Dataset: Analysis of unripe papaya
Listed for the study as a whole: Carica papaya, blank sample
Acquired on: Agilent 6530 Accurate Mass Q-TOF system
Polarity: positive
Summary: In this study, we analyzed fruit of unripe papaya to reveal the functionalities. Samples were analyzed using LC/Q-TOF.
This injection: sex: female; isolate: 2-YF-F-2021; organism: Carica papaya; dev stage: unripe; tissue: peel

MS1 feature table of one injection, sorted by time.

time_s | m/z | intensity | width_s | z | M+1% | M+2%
331 | 186.962 | 1.6e3 | 1 | - | - | -
331 | 176.025 | 1.3e3 | 6 | - | - | -
331 | 114.982 | 2.1e3 | 14 | - | - | -
331 | 159.968 | 1.4e3 | 16 | - | - | -
332 | 102.013 | 1.3e3 | 27 | - | - | -
333 | 139.968 | 1.6e3 | 3 | - | - | -
333 | 139.965 | 2.0e3 | 28 | - | - | -
334 | 140.955 | 2.3e3 | 17 | - | - | -
334 | 172.972 | 1.4e3 | 1 | - | - | -
334 | 100.936 | 1.4e3 | 11 | - | - | -
334 | 129.969 | 1.3e3 | 26 | - | - | -
335 | 514.166 | 1.5e3 | 8 | - | - | -
335 | 156.970 | 1.3e3 | 5 | - | - | -
336 | 959.964 | 1.8e3 | 20 | - | - | -
337 | 116.976 | 1.4e3 | 2 | - | - | -
338 | 98.981 | 1.9e3 | 13 | - | - | -
338 | 149.044 | 1.8e3 | 32 | - | - | -
338 | 143.960 | 1.2e3 | 7 | - | - | -
338 | 131.931 | 1.4e3 | 13 | - | - | -
339 | 100.933 | 1.4e3 | 1 | - | - | -
339 | 124.962 | 1.5e3 | 14 | - | - | -
339 | 116.982 | 1.4e3 | 2 | - | - | -
339 | 142.963 | 1.7e3 | 7 | - | - | -
339 | 156.967 | 1.4e3 | 1 | - | - | -
340 | 176.023 | 1.2e3 | 4 | - | - | -
340 | 140.954 | 1.9e3 | 1 | - | - | -
340 | 139.969 | 1.5e3 | 4 | - | - | -
341 | 116.979 | 1.5e3 | 8 | - | - | -
342 | 959.964 | 1.7e3 | 8 | - | - | -
343 | 186.961 | 2.0e3 | 10 | - | - | -
344 | 143.960 | 1.3e3 | 15 | - | - | -
344 | 98.977 | 1.5e3 | 4 | - | - | -
345 | 121.139 | 1.8e3 | 13 | - | - | -
345 | 191.954 | 1.6e3 | 25 | - | - | -
345 | 176.930 | 2.5e3 | 17 | - | - | -
346 | 186.964 | 1.8e3 | 3 | - | - | -
347 | 142.963 | 1.9e3 | 23 | - | - | -
347 | 328.138 | 2.4e3 | 18 | - | - | -
348 | 176.025 | 1.4e3 | 4 | - | - | -
348 | 98.981 | 1.6e3 | 3 | - | - | -
349 | 186.957 | 2.0e3 | 3 | - | - | -
349 | 172.974 | 1.5e3 | 13 | - | - | -
349 | 159.968 | 1.5e3 | 9 | - | - | -
350 | 249.995 | 2.3e3 | 17 | - | - | -
350 | 131.930 | 1.9e3 | 7 | - | - | -
351 | 116.981 | 1.2e3 | 4 | - | - | -
353 | 172.970 | 1.3e3 | 2 | - | - | -
353 | 189.968 | 1.3e3 | 2 | - | - | -
353 | 176.026 | 1.2e3 | 4 | - | - | -
354 | 98.979 | 1.6e3 | 14 | - | - | -
355 | 959.964 | 1.7e3 | 12 | - | - | -
355 | 191.953 | 1.5e3 | 10 | - | - | -
355 | 139.964 | 1.5e3 | 2 | - | - | -
355 | 109.944 | 1.2e3 | 6 | - | - | -
356 | 122.053 | 2.6e3 | 20 | - | - | -
356 | 113.964 | 2.5e3 | 149 | - | - | -
357 | 694.139 | 1.3e3 | 12 | - | - | -
357 | 117.935 | 2.2e3 | 50 | - | - | -
358 | 156.969 | 1.3e3 | 5 | - | - | -
358 | 154.966 | 1.2e3 | 12 | - | - | -
358 | 149.045 | 2.0e3 | 19 | - | - | -
358 | 143.959 | 1.6e3 | 3 | - | - | -
358 | 175.016 | 1.3e3 | 13 | - | - | -
359 | 159.966 | 1.3e3 | 1 | - | - | -
359 | 959.963 | 1.9e3 | 20 | - | - | -
359 | 191.953 | 1.6e3 | 7 | - | - | -
359 | 172.972 | 1.6e3 | 3 | - | - | -
360 | 114.982 | 1.9e3 | 19 | - | - | -
360 | 186.960 | 1.9e3 | 14 | - | - | -
360 | 176.027 | 1.4e3 | 5 | - | - | -
360 | 100.934 | 1.4e3 | 8 | - | - | -
361 | 140.955 | 2.5e3 | 31 | - | - | -
362 | 175.016 | 1.2e3 | 7 | - | - | -
362 | 156.973 | 1.2e3 | 4 | - | - | -
362 | 126.964 | 1.2e3 | 3 | - | - | -
363 | 133.067 | 1.8e3 | 27 | - | - | -
363 | 139.966 | 2.0e3 | 9 | - | - | -
363 | 191.957 | 1.4e3 | 5 | - | - | -
364 | 109.944 | 1.2e3 | 14 | - | - | -
364 | 172.974 | 1.4e3 | 2 | - | - | -
365 | 186.964 | 1.8e3 | 4 | - | - | -
366 | 143.962 | 1.5e3 | 4 | - | - | -
366 | 100.936 | 1.5e3 | 6 | - | - | -
367 | 176.025 | 1.6e3 | 3 | - | - | -
367 | 102.013 | 1.2e3 | 15 | - | - | -
367 | 116.979 | 1.4e3 | 8 | - | - | -
367 | 98.980 | 1.7e3 | 7 | - | - | -
368 | 199.998 | 1.6e3 | 3 | - | - | -
369 | 139.964 | 1.7e3 | 8 | - | - | -
371 | 186.960 | 1.6e3 | 5 | - | - | -
371 | 176.028 | 1.3e3 | 6 | - | - | -
372 | 189.972 | 1.3e3 | 3 | - | - | -
373 | 131.930 | 1.5e3 | 20 | - | - | -
375 | 126.966 | 1.3e3 | 17 | - | - | -
375 | 98.978 | 1.4e3 | 7 | - | - | -
375 | 142.963 | 1.8e3 | 7 | - | - | -
376 | 139.967 | 1.2e3 | 3 | - | - | -
376 | 103.054 | 2.0e3 | 10 | - | - | -
376 | 186.959 | 1.7e3 | 9 | - | - | -
376 | 143.960 | 1.2e3 | 2 | - | - | -
